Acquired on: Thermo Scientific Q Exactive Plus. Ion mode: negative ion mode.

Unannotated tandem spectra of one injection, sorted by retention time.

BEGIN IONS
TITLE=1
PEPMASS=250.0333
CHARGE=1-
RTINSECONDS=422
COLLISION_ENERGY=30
61.9883 100
147.0451 7
165.0553 23
250.0338 11
END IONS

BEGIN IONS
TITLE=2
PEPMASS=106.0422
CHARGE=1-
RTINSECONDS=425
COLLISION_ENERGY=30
54.9339 11
59.8013 11
67.8354 100
82.6688 12
86.9783 12
87.0288 13
97.4359 25
97.4423 28
99.7723 11
END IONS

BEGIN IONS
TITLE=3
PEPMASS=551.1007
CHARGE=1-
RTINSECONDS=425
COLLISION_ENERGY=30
218.9748 6
220.9910 7
236.9856 26
341.0494 4
385.0377 100
385.0883 3
386.0428 10
END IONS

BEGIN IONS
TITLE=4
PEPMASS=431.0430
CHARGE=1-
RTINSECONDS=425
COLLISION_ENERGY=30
119.0503 5
120.0121 4
165.0561 3
202.9807 6
218.9752 7
220.9905 66
236.9850 41
239.0025 3
264.9800 28
282.9915 6
385.0376 100
386.0404 5
403.0484 3
END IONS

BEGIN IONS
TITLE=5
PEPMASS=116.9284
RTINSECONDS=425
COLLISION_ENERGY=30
63.1869 36
68.2158 83
68.2196 100
74.0978 35
97.4410 98
END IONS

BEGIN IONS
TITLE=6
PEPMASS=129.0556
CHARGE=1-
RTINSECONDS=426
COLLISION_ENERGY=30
64.9400 76
71.5481 94
75.1314 92
108.5580 83
119.4146 100
END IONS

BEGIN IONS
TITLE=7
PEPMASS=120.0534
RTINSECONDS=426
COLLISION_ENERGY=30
50.5579 87
59.8008 93
67.3034 79
70.6066 100
104.4400 84
END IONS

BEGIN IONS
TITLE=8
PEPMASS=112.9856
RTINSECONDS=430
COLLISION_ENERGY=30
56.7383 100
60.0111 92
69.9732 98
74.4196 97
END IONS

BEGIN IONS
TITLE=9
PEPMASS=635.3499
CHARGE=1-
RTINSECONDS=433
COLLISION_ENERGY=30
61.9883 41
68.0617 100
74.9031 15
88.0997 17
117.0730 18
255.2492 17
469.8976 18
514.5799 22
END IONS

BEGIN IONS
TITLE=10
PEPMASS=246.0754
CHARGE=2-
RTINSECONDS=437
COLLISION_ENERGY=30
74.0247 3
79.9572 2
96.9600 62
204.0857 5
246.0749 100
395.1899 14
396.1934 3
END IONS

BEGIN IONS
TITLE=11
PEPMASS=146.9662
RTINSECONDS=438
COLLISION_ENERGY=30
61.9883 100
68.9210 8
87.9252 5
102.9487 11
123.9468 3
END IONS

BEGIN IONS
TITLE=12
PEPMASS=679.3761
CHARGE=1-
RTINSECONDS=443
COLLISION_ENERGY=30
61.9883 53
62.0092 24
67.8964 86
67.8998 100
67.9032 34
72.0858 24
179.9361 25
338.6642 28
END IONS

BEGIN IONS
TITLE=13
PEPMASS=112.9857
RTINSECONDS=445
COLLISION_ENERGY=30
51.0694 72
57.6162 67
81.9473 100
END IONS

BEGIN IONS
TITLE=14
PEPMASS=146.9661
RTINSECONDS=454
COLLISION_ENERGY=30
58.9588 3
61.9884 100
87.9253 6
90.9334 3
102.9487 15
110.8906 3
END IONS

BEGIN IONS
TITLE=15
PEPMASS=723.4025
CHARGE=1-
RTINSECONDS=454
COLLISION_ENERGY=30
52.0735 37
61.9882 100
63.9090 39
548.2239 47
END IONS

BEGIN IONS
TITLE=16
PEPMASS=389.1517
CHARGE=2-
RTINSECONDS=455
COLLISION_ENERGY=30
79.9572 2
96.9599 73
278.6066 20
279.1073 8
279.6140 7
389.1512 100
460.2529 19
461.2553 7
462.2602 3
478.2626 3
681.3393 6
682.3411 2
END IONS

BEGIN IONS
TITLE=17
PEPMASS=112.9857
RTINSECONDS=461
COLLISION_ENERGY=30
61.7207 94
66.2481 88
73.9481 100
76.6907 99
83.5084 83
END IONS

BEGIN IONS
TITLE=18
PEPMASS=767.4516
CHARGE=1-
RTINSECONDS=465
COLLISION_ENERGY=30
61.9884 100
76.0554 40
95.1082 44
129.1179 44
353.9121 49
364.8968 45
END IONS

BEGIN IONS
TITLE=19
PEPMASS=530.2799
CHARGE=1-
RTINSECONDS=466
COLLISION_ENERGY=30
58.9194 2
58.9226 6
59.0343 1
61.9884 1
136.1505 1
136.9326 1
149.1684 1
152.0689 1
530.2794 100
END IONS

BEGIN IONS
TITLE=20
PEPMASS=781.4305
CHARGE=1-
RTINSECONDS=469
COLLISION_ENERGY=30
92.8276 21
97.4358 46
97.4424 100
122.6317 25
125.5875 22
197.7643 23
248.3129 32
772.3557 33
END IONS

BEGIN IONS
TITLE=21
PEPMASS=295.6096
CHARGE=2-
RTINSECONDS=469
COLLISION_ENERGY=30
70.6123 2
96.9600 61
106.9801 2
124.0068 3
152.7408 2
295.6092 100
371.8921 2
487.6346 2
494.2586 31
495.2603 7
END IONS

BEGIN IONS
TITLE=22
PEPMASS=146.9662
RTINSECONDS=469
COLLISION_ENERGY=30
61.9883 100
87.9253 5
102.9486 14
123.9465 3
END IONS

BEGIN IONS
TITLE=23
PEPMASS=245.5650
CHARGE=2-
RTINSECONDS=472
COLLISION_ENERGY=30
56.3812 2
59.0137 4
61.9884 3
68.9117 3
68.9158 5
79.9573 53
81.8604 2
96.9600 31
97.4419 3
100.5730 3
102.8803 2
118.0192 2
149.0606 6
229.0165 10
245.5645 100
258.7819 3
262.1118 48
263.1138 5
393.1721 6
395.1886 4
411.1671 4
END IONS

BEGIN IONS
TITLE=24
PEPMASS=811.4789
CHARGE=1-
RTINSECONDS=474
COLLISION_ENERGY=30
61.9883 100
79.9958 40
95.9820 38
163.9623 38
175.1203 42
210.0034 46
267.1260 38
663.0208 42
772.7236 51
END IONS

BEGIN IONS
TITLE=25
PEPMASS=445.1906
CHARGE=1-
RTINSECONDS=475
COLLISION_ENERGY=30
61.9883 1
96.9600 23
100.1214 1
133.9932 1
235.2211 1
445.1904 100
END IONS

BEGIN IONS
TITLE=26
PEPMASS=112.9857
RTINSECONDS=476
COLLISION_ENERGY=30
50.1494 88
64.2650 100
106.6783 86
END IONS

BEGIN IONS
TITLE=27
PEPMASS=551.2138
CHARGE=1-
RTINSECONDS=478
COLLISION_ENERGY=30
68.9818 49
202.9663 45
289.8799 56
375.4008 54
551.2154 100
END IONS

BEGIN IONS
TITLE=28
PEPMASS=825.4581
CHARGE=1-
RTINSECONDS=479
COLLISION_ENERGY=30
69.9732 76
202.9241 61
276.2912 57
470.5571 71
772.3726 100
END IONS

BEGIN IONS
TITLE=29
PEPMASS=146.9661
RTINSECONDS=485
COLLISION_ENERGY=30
61.9884 100
87.9255 4
102.9488 10
END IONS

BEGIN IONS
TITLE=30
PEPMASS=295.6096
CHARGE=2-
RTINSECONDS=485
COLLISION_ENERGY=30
96.9600 57
295.6092 100
494.2587 26
495.2617 8
END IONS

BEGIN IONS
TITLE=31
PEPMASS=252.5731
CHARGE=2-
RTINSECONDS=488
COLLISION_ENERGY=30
68.2870 5
68.2901 6
68.2935 3
68.8587 5
79.9574 89
80.9652 5
96.9599 8
97.4405 5
103.9202 4
137.0604 4
243.0335 5
252.5726 100
262.1119 73
263.1141 7
425.1886 12
END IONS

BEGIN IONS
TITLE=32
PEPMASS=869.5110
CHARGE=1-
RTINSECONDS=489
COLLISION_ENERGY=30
67.4469 22
68.6209 100
73.6866 21
89.3294 21
97.4363 27
97.4415 43
145.1739 25
772.7512 37
END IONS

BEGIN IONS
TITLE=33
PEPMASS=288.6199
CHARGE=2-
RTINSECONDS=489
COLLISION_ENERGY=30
54.1053 1
56.6528 1
58.5219 1
68.6151 2
68.6188 3
77.7707 1
96.9599 21
97.4389 2
99.9249 1
168.1099 1
252.4750 1
278.6686 1
288.6194 100
299.5406 1
331.1775 1
383.0188 1
449.3695 1
454.3543 1
479.2665 2
480.2777 9
481.2825 3
516.9797 1
END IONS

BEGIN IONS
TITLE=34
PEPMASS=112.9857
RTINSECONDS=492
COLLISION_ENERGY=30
88.1941 72
105.7614 100
END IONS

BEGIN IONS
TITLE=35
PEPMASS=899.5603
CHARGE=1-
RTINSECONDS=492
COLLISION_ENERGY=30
124.0514 100
130.8439 80
224.2252 95
230.0069 90
253.0971 96
281.6891 90
306.1676 90
522.7153 99
END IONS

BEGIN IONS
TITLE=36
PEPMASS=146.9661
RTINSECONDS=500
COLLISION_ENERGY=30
61.9884 100
87.9254 5
102.9487 12
END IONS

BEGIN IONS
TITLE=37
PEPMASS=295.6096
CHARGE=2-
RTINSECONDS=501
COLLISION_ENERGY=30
51.7784 1
54.9197 2
68.5787 6
79.9572 2
82.4740 2
96.9600 47
97.4410 3
122.9755 5
124.0067 2
276.9151 2
295.6091 100
470.2578 3
494.2583 23
495.2611 7
496.2712 2
555.8679 2
END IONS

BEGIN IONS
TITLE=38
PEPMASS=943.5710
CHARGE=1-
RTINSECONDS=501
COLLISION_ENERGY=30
66.6416 72
70.6139 100
71.4640 69
87.1837 89
88.1933 73
108.0929 75
196.9957 65
784.8549 87
END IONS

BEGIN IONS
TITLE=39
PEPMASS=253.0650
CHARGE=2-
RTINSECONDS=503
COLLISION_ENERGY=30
61.9883 1
68.8552 3
68.8591 3
79.9573 42
80.9652 10
96.9599 26
97.4407 2
103.9199 2
253.0643 100
262.1118 21
263.1148 2
409.1686 6
412.5536 1
425.1841 2
426.1819 2
END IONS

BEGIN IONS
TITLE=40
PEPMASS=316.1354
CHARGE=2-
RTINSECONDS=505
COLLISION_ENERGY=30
64.1530 1
68.6230 3
92.8730 1
96.9597 4
97.4398 2
100.1251 1
110.9098 1
116.0080 1
219.1389 1
255.1510 1
268.0759 1
316.1352 100
378.7460 1
431.3743 1
617.3487 1
END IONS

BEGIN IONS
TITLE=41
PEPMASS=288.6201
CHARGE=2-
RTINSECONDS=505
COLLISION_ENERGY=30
68.6166 1
74.4549 1
79.9575 1
96.9601 20
97.4392 1
119.3919 1
125.0243 1
136.1896 1
139.3247 1
260.0638 1
288.6197 100
479.2697 1
480.2791 9
481.2827 2
482.2658 1
517.3171 1
END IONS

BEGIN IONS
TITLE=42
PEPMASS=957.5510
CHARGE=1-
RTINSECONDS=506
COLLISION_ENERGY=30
72.9080 80
91.0580 70
119.0242 95
341.1911 85
497.8655 93
771.3110 100
END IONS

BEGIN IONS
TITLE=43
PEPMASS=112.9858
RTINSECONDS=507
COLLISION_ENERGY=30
59.1204 100
90.1840 78
END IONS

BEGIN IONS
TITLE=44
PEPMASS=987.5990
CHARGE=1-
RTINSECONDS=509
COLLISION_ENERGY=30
154.0516 76
203.9901 77
281.1424 86
332.9912 92
971.3390 100
END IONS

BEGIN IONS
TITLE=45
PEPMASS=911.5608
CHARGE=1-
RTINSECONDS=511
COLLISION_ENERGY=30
72.9932 12
75.0087 5
101.0245 9
105.0553 7
333.0456 6
763.8569 5
772.2472 7
911.5592 100
END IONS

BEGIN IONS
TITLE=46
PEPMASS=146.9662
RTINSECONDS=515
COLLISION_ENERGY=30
61.9884 100
102.9489 11
END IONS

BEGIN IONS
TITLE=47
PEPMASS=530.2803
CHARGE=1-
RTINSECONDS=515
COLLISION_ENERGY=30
56.9342 1
58.9227 5
61.9883 2
67.9983 6
86.0488 1
146.1686 1
167.8412 1
191.0570 2
333.9311 1
352.7951 1
530.2799 100
END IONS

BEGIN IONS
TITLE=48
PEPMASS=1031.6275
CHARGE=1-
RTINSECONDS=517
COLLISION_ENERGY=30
99.1282 70
209.8311 79
313.2310 74
469.0497 83
648.4428 92
836.9924 100
END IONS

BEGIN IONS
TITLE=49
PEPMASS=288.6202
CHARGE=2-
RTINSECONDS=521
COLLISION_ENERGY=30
79.9575 1
96.9600 26
97.4363 2
97.4430 2
98.9558 1
106.9809 1
120.0126 2
120.0819 1
288.6196 100
479.2667 6
480.2775 9
480.4212 1
481.2813 2
END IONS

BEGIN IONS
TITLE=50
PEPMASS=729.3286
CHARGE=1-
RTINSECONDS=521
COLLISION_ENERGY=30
96.9601 100
729.3279 48
END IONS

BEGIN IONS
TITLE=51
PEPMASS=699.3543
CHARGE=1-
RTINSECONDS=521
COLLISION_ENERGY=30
70.0280 1
70.9216 1
70.9641 1
75.0963 1
79.9573 1
118.9650 1
124.0076 1
145.1589 1
205.9220 1
222.2643 1
335.3422 1
450.3837 1
464.2484 4
478.2632 20
479.2671 2
480.2800 2
496.2744 2
699.3539 100
END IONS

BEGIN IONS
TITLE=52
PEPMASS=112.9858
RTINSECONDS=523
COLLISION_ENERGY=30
89.7147 100
END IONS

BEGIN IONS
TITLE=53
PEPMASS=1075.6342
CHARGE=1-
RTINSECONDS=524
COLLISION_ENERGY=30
123.9264 69
231.0739 79
350.2133 71
511.3843 80
593.7943 88
676.2495 78
772.6490 100
1063.6350 88
END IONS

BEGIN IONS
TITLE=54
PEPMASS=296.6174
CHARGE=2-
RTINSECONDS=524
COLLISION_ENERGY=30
54.4490 1
68.5719 2
79.9574 2
96.9600 25
97.4404 2
124.0071 3
296.6171 100
338.0841 1
496.2743 9
497.2780 2
END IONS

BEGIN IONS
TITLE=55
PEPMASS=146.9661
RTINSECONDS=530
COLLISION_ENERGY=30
61.9884 100
87.9252 5
102.9489 13
123.9468 4
END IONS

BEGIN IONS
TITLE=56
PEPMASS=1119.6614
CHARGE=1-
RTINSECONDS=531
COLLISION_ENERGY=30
97.9848 93
313.1781 91
346.0351 89
603.7573 95
636.6780 93
772.7048 100
END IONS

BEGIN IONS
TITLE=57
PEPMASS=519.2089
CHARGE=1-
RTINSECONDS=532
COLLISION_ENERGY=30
61.9883 100
81.9645 79
89.0744 82
108.8770 81
160.8310 88
326.1867 95
336.4066 85
463.1312 92
END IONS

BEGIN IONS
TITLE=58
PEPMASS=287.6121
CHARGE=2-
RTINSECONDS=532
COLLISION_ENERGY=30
79.9572 2
96.9600 48
106.9808 1
287.6118 100
478.2637 22
479.2656 6
END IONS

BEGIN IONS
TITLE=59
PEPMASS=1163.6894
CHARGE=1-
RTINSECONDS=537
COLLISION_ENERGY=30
134.9329 75
140.1282 57
175.8674 72
223.0148 64
266.9673 64
477.5442 74
771.8237 100
END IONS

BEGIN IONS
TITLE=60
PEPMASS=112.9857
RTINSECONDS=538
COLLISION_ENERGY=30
84.5557 91
90.0065 96
97.4411 100
END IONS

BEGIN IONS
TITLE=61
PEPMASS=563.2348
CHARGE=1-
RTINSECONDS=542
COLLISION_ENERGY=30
54.9090 92
196.0229 90
266.8855 90
465.6549 100
476.0746 87
508.4966 95
END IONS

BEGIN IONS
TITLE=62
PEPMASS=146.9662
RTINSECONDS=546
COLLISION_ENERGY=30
61.9884 100
87.9253 4
102.9486 12
END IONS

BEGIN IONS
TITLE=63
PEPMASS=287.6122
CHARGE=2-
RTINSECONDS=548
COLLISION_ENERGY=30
96.9600 52
287.6118 100
478.2632 27
479.2667 7
480.2758 3
END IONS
